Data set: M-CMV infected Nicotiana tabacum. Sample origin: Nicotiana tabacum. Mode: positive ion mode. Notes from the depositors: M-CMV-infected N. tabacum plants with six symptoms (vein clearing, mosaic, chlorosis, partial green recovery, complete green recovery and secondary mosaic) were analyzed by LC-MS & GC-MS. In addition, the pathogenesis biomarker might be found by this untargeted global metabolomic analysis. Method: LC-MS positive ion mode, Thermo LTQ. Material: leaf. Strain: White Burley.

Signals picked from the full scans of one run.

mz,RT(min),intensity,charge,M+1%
746.7,6.10,1.2e4,-,-
948.2,6.10,1.1e4,-,-
413.4,6.11,4.0e4,-,-
185.1,6.11,3.4e4,-,-
454.2,6.11,3.4e4,1,27
433.4,6.11,2.7e4,-,-
904.2,6.11,2.6e4,-,-
496.2,6.11,2.2e4,-,-
567.5,6.11,2.0e4,-,-
297.3,6.11,1.8e4,-,-
830.3,6.11,1.7e4,-,-
879.1,6.11,1.6e4,-,-
557.0,6.11,1.2e4,-,-
409.3,6.12,4.8e4,-,-
873.5,6.12,2.8e4,-,-
619.7,6.12,2.5e4,-,-
459.4,6.12,2.3e4,-,-
153.1,6.12,2.1e4,-,-
621.6,6.12,1.9e4,-,-
770.6,6.12,1.5e4,-,-
623.1,6.12,1.4e4,-,-
696.7,6.12,4.6e4,1,30
265.2,6.12,3.3e4,-,-
695.4,6.12,3.3e4,-,-
620.7,6.12,2.7e4,-,-
655.8,6.12,1.5e4,-,-
529.5,6.12,1.1e4,-,-
690.2,6.13,3.5e4,-,-
897.1,6.13,2.1e4,-,-
536.3,6.13,1.8e4,-,-
730.7,6.13,1.3e4,-,-
439.5,6.13,1.2e4,-,-
959.8,6.14,2.8e4,-,-
614.4,6.14,2.5e4,-,-
747.7,6.14,2.5e4,-,-
95.6,6.14,2.1e4,-,-
931.2,6.14,1.2e4,-,-
874.7,6.14,1.1e4,-,-
908.3,6.15,4.3e4,-,-
741.9,6.15,3.9e4,-,-
